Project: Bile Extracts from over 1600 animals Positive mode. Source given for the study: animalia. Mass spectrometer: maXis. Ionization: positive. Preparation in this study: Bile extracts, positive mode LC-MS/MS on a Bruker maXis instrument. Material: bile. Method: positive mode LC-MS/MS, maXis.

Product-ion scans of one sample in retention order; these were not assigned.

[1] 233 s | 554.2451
mz,intensity
554.250,100
552.234,9
538.246,6
537.233,7
536.238,31
535.224,6
534.217,13
520.244,6
518.238,15
518.184,9
506.221,7
500.234,7
500.200,6
434.245,6
308.038,6
298.133,6
269.111,6
224.088,6
184.071,6
148.007,9
126.023,6
120.083,7

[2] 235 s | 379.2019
mz,intensity
379.197,34
377.242,3
377.191,2
260.145,17
259.144,100
232.124,3
221.103,2
205.037,2
196.169,2
184.119,2
177.078,2
167.073,2
148.127,3
145.075,5
144.086,3
144.049,2
132.084,3
130.068,3
121.067,36
114.107,2
103.060,8
95.056,2

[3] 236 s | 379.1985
mz,intensity
379.201,27
377.124,3
376.189,3
268.153,3
260.148,19
259.145,100
258.088,3
241.096,3
240.095,3
228.107,3
212.998,3
204.104,3
200.148,3
185.118,3
184.079,4
149.107,3
149.017,5
145.080,7
122.075,6
121.067,33
103.061,10
103.038,3

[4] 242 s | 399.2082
mz,intensity
399.204,62
397.288,7
397.257,6
397.221,6
356.210,6
355.149,7
341.172,5
298.181,6
280.161,8
253.138,14
252.139,100
226.093,6
160.083,6
159.095,6
134.056,5
133.091,8
132.084,27
121.068,81
120.081,5
115.970,5
107.052,6
103.057,8

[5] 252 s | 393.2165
mz,intensity
393.215,100
375.209,6
351.156,6
309.165,5
307.131,6
278.138,7
277.135,14
274.157,6
273.156,10
259.230,6
252.145,6
209.106,6
172.100,10
171.092,69
171.068,8
157.078,7
156.069,15
149.023,8
144.079,9
122.075,6
121.070,32
102.060,10

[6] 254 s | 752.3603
mz,intensity
737.412,6
622.021,6
554.262,7
554.234,5
495.221,6
481.285,7
464.271,18
463.268,32
463.202,6
462.267,93
339.263,10
338.258,23
337.258,66
319.247,10
241.048,6
237.162,5
227.189,6
227.144,6
213.159,5
210.058,12
208.066,100
126.025,20

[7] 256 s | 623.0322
mz,intensity
623.032,92
558.016,37
541.010,12
540.007,100
478.987,5
477.990,37
475.993,24
457.983,7
455.987,18
415.971,14
413.974,14
395.964,4
393.971,24
373.966,5
353.961,6
351.960,10
331.951,10
329.960,5
289.947,6
287.950,5
269.936,4
125.995,5

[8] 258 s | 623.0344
mz,intensity
623.033,91
558.016,31
541.008,13
540.005,100
478.988,5
477.990,39
475.993,26
457.978,6
455.988,21
415.973,13
413.977,15
395.962,4
393.970,24
373.962,5
351.962,8
333.949,4
331.954,11
329.957,5
291.940,5
290.928,5
289.943,7
287.948,5

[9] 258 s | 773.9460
mz,intensity
518.292,4
517.303,13
516.297,41
499.290,7
498.287,24
481.278,5
480.278,16
464.267,9
463.270,33
462.266,100
338.255,7
337.251,29
209.067,2
208.065,23
126.026,2

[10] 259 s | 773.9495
mz,intensity
518.293,4
517.301,14
516.298,41
500.292,3
499.294,6
498.287,23
481.282,7
480.279,19
464.268,9
463.269,31
462.265,100
338.256,7
337.251,28
209.068,2
208.065,24
126.026,3

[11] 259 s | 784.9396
mz,intensity
540.283,9
539.286,32
538.278,100
521.274,6
520.272,24
517.301,9
516.296,31
502.266,10
499.278,6
498.285,23
484.249,4
480.276,16
464.268,10
463.268,26
462.267,97
462.158,4
431.266,5
413.265,11
338.254,9
337.251,24
208.065,29
148.008,7

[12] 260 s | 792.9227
mz,intensity
560.273,11
539.290,4
538.284,28
536.228,4
520.258,5
518.224,12
517.275,6
516.300,22
500.209,17
499.289,7
498.286,16
481.282,5
480.275,19
465.260,5
464.269,10
463.267,35
462.265,100
338.254,15
337.252,34
213.166,5
208.066,26
126.024,5

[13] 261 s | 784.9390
mz,intensity
540.276,7
539.284,38
538.279,100
520.270,18
517.306,13
516.284,35
503.263,5
502.266,10
499.284,7
498.293,20
484.253,9
480.283,21
464.266,8
463.272,25
462.266,98
431.273,7
413.270,9
338.256,7
337.249,30
337.187,5
208.067,32
148.004,7

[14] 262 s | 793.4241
mz,intensity
561.266,7
560.260,15
539.281,9
538.283,32
538.202,5
536.234,5
520.270,4
518.229,8
517.313,5
516.297,25
501.211,4
500.209,18
499.291,5
498.292,20
480.265,11
464.271,9
463.270,27
462.266,100
462.178,7
338.251,15
337.251,28
208.065,24

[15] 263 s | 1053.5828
mz,intensity
1051.545,8
1032.598,4
1031.594,4
663.301,4
560.262,9
560.222,5
541.267,5
540.284,9
539.282,39
538.282,100
538.145,4
538.088,4
520.262,18
517.289,9
516.291,37
498.291,16
480.268,8
463.266,9
462.267,25
413.267,4
338.251,5
337.251,9

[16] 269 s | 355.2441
mz,intensity
355.241,100
353.212,24
335.213,9
298.076,7
295.162,6
281.135,6
255.065,5
233.100,7
223.189,9
211.130,6
192.079,5
186.142,6
183.126,5
180.108,7
173.080,8
165.097,6
161.136,7
145.100,5
121.062,15
106.055,6
104.102,7
103.073,7

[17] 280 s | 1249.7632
mz,intensity
1002.611,6
1002.515,2
1001.615,18
1000.609,33
999.607,62
999.414,3
983.591,2
982.590,4
981.604,5
502.295,5
501.306,13
500.303,51
485.301,2
484.299,10
483.299,23
482.292,86
482.202,6
482.157,2
466.278,7
465.287,32
464.281,100
464.114,2

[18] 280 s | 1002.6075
mz,intensity
500.305,2
483.296,5
482.292,13
466.282,10
465.284,34
464.281,100
339.267,3

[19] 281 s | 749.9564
mz,intensity
483.292,4
482.292,11
466.281,9
465.285,34
464.282,100
339.268,3
208.065,2

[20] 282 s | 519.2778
mz,intensity
504.273,27
503.238,12
502.228,33
487.268,12
486.264,100
484.248,4
466.294,6
465.285,26
464.280,69
361.250,4
339.267,13
337.251,6
321.254,5
243.204,4
215.181,8
208.064,20
201.165,19
175.151,7
161.138,5
148.006,72
147.951,4
126.024,11

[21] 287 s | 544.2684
mz,intensity
544.262,100
527.260,5
526.263,5
520.233,5
461.232,3
388.177,4
372.162,3
354.182,3
351.207,4
290.120,4
271.168,4
242.184,3
242.016,5
184.075,4
150.000,3
148.003,6
141.129,4
132.009,3
110.073,3
107.090,4
102.036,3
97.059,4

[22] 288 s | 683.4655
mz,intensity
681.397,6
622.021,10
556.262,9
544.314,5
539.266,7
520.238,5
504.262,5
438.280,5
422.180,5
412.165,5
390.106,5
355.233,8
354.235,34
353.229,100
351.223,7
336.231,5
335.217,9
335.160,5
285.101,5
269.088,5
114.074,5
109.102,6

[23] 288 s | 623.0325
mz,intensity
623.033,98
558.016,34
541.005,12
540.006,100
478.986,5
477.992,46
477.932,7
475.993,26
457.982,8
455.986,18
415.972,19
413.973,17
393.972,28
353.957,6
351.961,11
349.961,5
333.951,6
331.956,16
329.959,6
290.930,5
289.945,8
287.951,5

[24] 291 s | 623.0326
mz,intensity
623.031,86
558.015,35
541.007,12
540.005,100
478.992,7
477.987,43
475.989,20
457.980,7
455.986,19
415.971,11
413.975,16
395.967,8
393.971,21
373.966,4
353.950,5
352.942,5
351.963,7
331.953,13
329.957,6
292.926,4
289.938,7
287.946,7

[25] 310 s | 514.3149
mz,intensity
514.310,100
464.284,10
462.289,9
462.254,7
399.269,7
368.213,7
352.107,7
351.232,7
337.252,14
321.193,7
268.193,7
255.204,12
213.170,15
209.125,12
208.066,54
201.167,8
184.076,20
175.091,7
148.085,8
126.023,16
102.099,8
98.063,7

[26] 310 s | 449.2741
mz,intensity
429.298,5
340.278,5
330.175,7
286.171,6
279.228,8
225.115,9
223.814,5
223.152,6
211.131,8
210.936,6
208.131,5
204.103,7
195.171,6
184.079,8
163.083,5
154.034,15
153.960,5
153.043,100
139.080,8
135.107,5
122.085,7
98.101,10

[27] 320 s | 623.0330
mz,intensity
623.032,88
558.016,31
541.007,12
540.008,100
478.981,7
477.990,40
475.993,22
457.989,8
455.989,23
415.974,14
413.975,15
395.966,7
393.972,23
351.961,12
333.953,5
331.951,12
290.932,5
289.943,5
287.953,6
269.937,5
248.982,6
125.994,5

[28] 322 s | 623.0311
mz,intensity
623.031,100
558.015,40
541.011,17
540.007,96
478.985,8
477.991,43
475.996,24
457.981,9
455.988,20
437.192,6
416.957,7
415.969,18
413.973,16
393.966,20
353.955,6
351.961,12
331.953,15
329.953,6
292.918,5
289.944,9
287.948,6
274.934,5

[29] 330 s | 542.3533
mz,intensity
507.335,8
506.326,29
481.228,21
381.321,11
381.300,11
290.141,9
271.219,8
243.212,11
215.186,15
203.186,7
185.083,8
184.075,100
184.036,9
175.160,8
161.134,7
157.100,7
147.118,8
146.979,11
135.120,8
126.025,7
125.003,10
104.112,12

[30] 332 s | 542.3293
mz,intensity
542.327,10
540.304,7
506.335,10
482.239,7
481.215,24
424.220,8
381.333,7
381.298,9
358.188,8
296.226,6
272.194,8
238.214,7
197.028,7
185.091,7
184.074,100
175.160,9
164.108,6
163.153,7
133.101,11
125.007,6
105.116,14
104.112,29

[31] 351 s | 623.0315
mz,intensity
623.032,87
559.022,5
558.010,36
541.006,14
540.005,100
539.914,7
478.982,7
477.988,43
475.994,18
457.982,7
455.985,22
415.974,15
413.969,18
393.972,27
351.963,9
333.952,6
331.954,15
329.961,6
311.942,8
291.937,5
289.941,8
184.074,6

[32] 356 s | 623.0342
mz,intensity
623.028,91
558.013,37
541.004,14
540.004,100
478.990,7
477.989,46
475.996,29
457.985,9
455.992,22
416.961,7
415.973,17
413.971,14
395.970,6
393.968,26
373.970,9
353.955,6
351.957,10
331.957,15
289.946,8
287.948,6
274.934,8
125.998,5

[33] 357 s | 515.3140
mz,intensity
479.314,4
478.336,5
467.165,2
462.262,5
460.253,10
459.246,100
449.198,4
415.207,4
411.176,2
367.327,3
313.271,18
294.145,2
260.018,2
239.229,2
208.062,2
207.061,2
184.076,10
164.995,4
146.985,20
104.109,37
104.074,3
95.093,3

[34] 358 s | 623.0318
mz,intensity
623.033,80
558.019,25
540.996,10
540.007,100
539.915,5
478.984,6
477.989,29
475.991,20
457.985,6
455.991,15
415.974,18
413.975,15
395.967,5
393.965,22
353.959,4
351.958,10
331.951,14
329.952,5
311.951,7
289.945,7
269.941,4
247.933,4

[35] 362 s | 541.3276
mz,intensity
505.344,3
504.342,6
504.258,2
486.267,9
485.262,100
339.286,12
184.074,4
146.984,13
104.111,47

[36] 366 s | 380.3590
mz,intensity
349.303,18
348.300,100
348.236,7
320.290,5
308.324,7
307.307,16
296.301,6
278.272,5
277.272,9
267.288,9
267.267,10
266.282,23
265.263,9
264.265,24
184.073,9
145.105,8
145.081,6
143.084,6
128.086,7
126.068,7
109.107,5
95.090,6

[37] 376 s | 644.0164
mz,intensity
551.261,5
381.194,5
369.189,12
367.155,9
365.127,5
352.251,11
351.246,64
343.224,9
336.132,11
335.275,5
335.123,100
323.202,7
320.272,5
318.198,6
317.208,12
261.090,5
240.129,7
199.137,5
189.095,5
184.074,11
149.030,6
119.038,6

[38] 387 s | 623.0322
mz,intensity
623.032,94
559.021,6
558.017,34
541.011,15
540.005,100
478.966,6
477.988,32
475.993,23
457.983,7
455.990,23
415.973,12
413.973,20
393.968,23
373.966,6
351.957,9
331.953,15
319.221,20
292.926,5
291.935,6
290.923,7
289.945,5
184.076,8

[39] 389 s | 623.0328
mz,intensity
623.034,98
558.017,40
541.009,11
540.007,100
478.987,7
477.988,41
475.991,22
455.986,19
415.971,17
413.980,14
393.971,23
353.953,7
351.964,9
341.301,6
331.957,15
319.227,12
291.937,6
290.935,7
274.936,6
248.980,6
204.979,8
184.074,7

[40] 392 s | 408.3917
mz,intensity
378.333,8
377.338,29
376.329,100
335.340,25
324.324,9
307.311,17
295.296,20
294.318,28
294.283,18
292.304,29
292.279,15
280.265,7
278.276,8
266.278,11
265.275,7
264.271,23
253.240,7
184.070,21
173.132,10
126.070,11
109.104,14
107.082,7

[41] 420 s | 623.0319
mz,intensity
623.032,88
558.015,33
541.010,19
540.005,100
478.991,5
478.967,5
477.987,42
475.995,21
457.986,6
455.986,20
455.932,7
416.958,5
415.969,17
413.973,13
393.969,29
373.965,5
351.960,10
333.942,5
331.953,20
290.932,5
287.940,6
125.996,8

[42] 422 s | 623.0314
mz,intensity
623.033,94
558.017,34
541.012,11
540.008,100
478.987,6
477.989,47
477.931,5
475.993,22
475.934,5
457.974,5
455.985,19
415.968,15
413.973,14
393.971,23
351.957,11
333.953,7
331.948,9
289.948,7
289.927,5
287.946,7
204.976,5
184.076,6

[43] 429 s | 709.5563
mz,intensity
707.503,8
706.483,7
407.171,6
380.289,24
379.281,100
378.333,11
378.205,6
377.267,7
377.225,9
377.198,7
361.195,8
361.167,11
354.265,36
353.262,90
350.211,10
349.204,13
344.197,8
343.188,20
343.140,6
186.078,9
185.078,21
184.074,85

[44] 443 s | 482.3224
mz,intensity
482.323,100
480.388,4
440.233,4
345.218,6
341.308,3
253.139,3
230.124,5
215.178,5
189.073,5
188.075,5
182.084,8
182.058,5
165.054,10
160.084,3
159.094,11
149.020,3
136.079,27
133.090,3
132.081,5
125.093,4
118.090,3
107.093,3

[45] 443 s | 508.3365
mz,intensity
508.342,100
468.300,9
467.291,33
466.289,66
466.182,5
464.286,5
450.286,6
448.289,5
351.058,5
339.219,5
319.214,11
256.259,5
215.183,5
204.063,10
188.069,16
184.076,16
182.077,5
159.148,6
137.081,6
136.085,17
109.106,7
104.115,5

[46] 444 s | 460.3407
mz,intensity
458.428,3
341.302,5
341.264,4
340.227,3
208.135,3
196.096,37
196.046,7
184.075,5
180.075,13
179.072,46
152.081,3
147.047,9
147.019,4
139.073,5
138.067,10
137.063,37
136.077,100
121.104,6
120.090,4
119.052,5
109.108,4
108.088,4

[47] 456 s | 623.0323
mz,intensity
623.035,100
558.020,32
541.000,11
540.006,96
478.988,8
477.991,33
475.993,23
457.972,5
455.988,26
415.971,19
413.974,16
393.973,23
373.953,5
371.968,5
353.952,6
351.963,17
332.947,5
331.946,14
329.957,5
311.945,5
291.943,5
289.948,8

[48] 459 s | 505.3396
mz,intensity
505.340,100
503.334,10
503.289,4
502.375,4
465.310,10
465.268,6
464.293,34
463.293,74
463.198,8
236.104,6
227.077,30
213.222,4
202.174,5
202.088,9
188.073,4
184.072,9
181.075,5
180.094,4
159.094,4
135.116,4
121.107,4
121.068,8

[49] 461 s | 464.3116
mz,intensity
464.311,100
461.340,1
308.341,1
299.076,1
224.120,1
201.159,1
199.123,1
191.184,2
184.954,1
184.077,2
183.094,1
180.106,7
147.119,1
135.119,1
130.082,1
121.089,2
121.042,1
120.081,11
119.092,3
107.080,1
102.062,2
96.086,1

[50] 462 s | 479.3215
mz,intensity
479.326,100
476.345,6
437.296,5
338.286,5
302.089,5
245.156,5
245.107,5
215.170,5
203.093,6
202.086,11
198.103,5
188.074,6
181.065,5
171.099,6
159.095,9
151.153,5
103.029,6

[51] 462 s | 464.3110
mz,intensity
464.311,100
376.222,3
299.068,5
223.996,4
223.068,3
203.184,4
195.173,3
182.088,3
147.053,4
138.074,3
136.083,10
120.086,16
109.105,4

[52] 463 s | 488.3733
mz,intensity
264.277,4
247.248,4
225.143,4
225.122,3
224.131,7
206.083,9
191.086,4
182.081,45
174.059,5
166.060,4
165.059,54
164.980,3
149.135,3
147.049,6
146.059,3
137.083,9
136.080,100
123.044,3
120.050,4
119.055,5
113.028,3
97.108,4

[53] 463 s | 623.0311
mz,intensity
623.033,81
559.026,6
558.015,31
541.009,11
540.007,100
478.972,7
477.985,46
475.992,18
457.987,9
455.985,27
415.970,11
413.971,13
393.969,29
391.976,6
373.971,6
354.945,6
351.954,11
349.966,6
331.956,6
329.937,6
309.950,7
289.944,9

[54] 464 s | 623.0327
mz,intensity
623.032,90
558.016,30
541.008,11
540.006,100
539.906,8
477.985,37
475.990,23
455.992,27
415.968,20
413.972,15
393.973,28
391.974,6
373.962,6
353.962,8
351.963,9
349.967,6
331.955,13
331.928,9
329.962,8
290.932,8
289.948,7
184.069,6

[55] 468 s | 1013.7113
mz,intensity
555.367,6
533.363,8
533.309,5
532.352,33
532.276,5
531.352,100
531.147,5
529.417,3
527.341,3
510.276,3
506.335,11
506.266,3
505.339,50
491.247,3
489.289,5
442.398,3
351.259,4
342.308,3
327.226,3
318.135,3
184.072,16
159.103,3

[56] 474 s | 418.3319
mz,intensity
416.308,3
184.071,2
181.109,2
181.065,2
180.106,44
166.086,3
163.076,6
131.053,4
121.085,10
120.084,100
109.103,3
103.057,4
98.980,3

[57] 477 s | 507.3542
mz,intensity
507.353,100
505.329,6
467.310,4
466.310,18
466.239,2
465.306,68
465.156,1
447.300,3
279.184,1
230.122,4
228.085,4
227.081,24
210.055,2
202.085,2
188.071,8
182.053,2
181.074,5
159.094,2
130.071,2
120.075,1

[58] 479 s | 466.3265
mz,intensity
466.328,100
463.340,1
463.277,1
424.279,1
423.325,1
420.368,2
359.045,1
213.135,1
208.126,1
203.107,1
188.072,2
188.044,1
166.087,4
149.058,1
122.102,1
120.083,11
120.021,1
107.973,1
95.078,1

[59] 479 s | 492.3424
mz,intensity
492.343,100
452.302,2
451.300,19
450.297,65
303.230,1
189.073,2
188.070,17
166.089,4
120.084,11

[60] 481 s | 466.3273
mz,intensity
466.330,100
464.328,10
463.372,4
463.327,3
283.265,4
262.116,3
208.144,4
208.120,7
198.949,4
188.071,3
184.076,7
166.089,39
124.123,4
120.085,51
103.056,4
96.083,4

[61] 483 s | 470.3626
mz,intensity
438.256,3
436.362,3
341.158,2
245.232,3
208.136,10
208.112,4
189.077,2
188.071,10
167.095,2
167.070,5
166.090,71
159.091,5
159.065,3
149.057,6
143.069,3
122.091,4
121.090,8
120.083,100
120.051,6
103.062,8
98.068,3
95.095,2

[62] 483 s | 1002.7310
mz,intensity
536.397,2
535.373,13
534.375,37
533.368,100
533.209,2
494.363,4
493.343,17
492.342,55
492.224,3
491.402,2
491.327,9
491.288,4
450.297,4
184.070,4

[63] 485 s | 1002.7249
mz,intensity
535.376,6
535.312,6
534.373,47
534.310,14
534.265,4
533.371,100
533.258,6
528.316,5
507.352,4
494.359,4
494.287,4
493.353,19
493.307,6
493.142,4
492.339,67
491.343,9
491.295,5
489.353,4
449.227,4
243.122,6
184.079,19
184.012,5
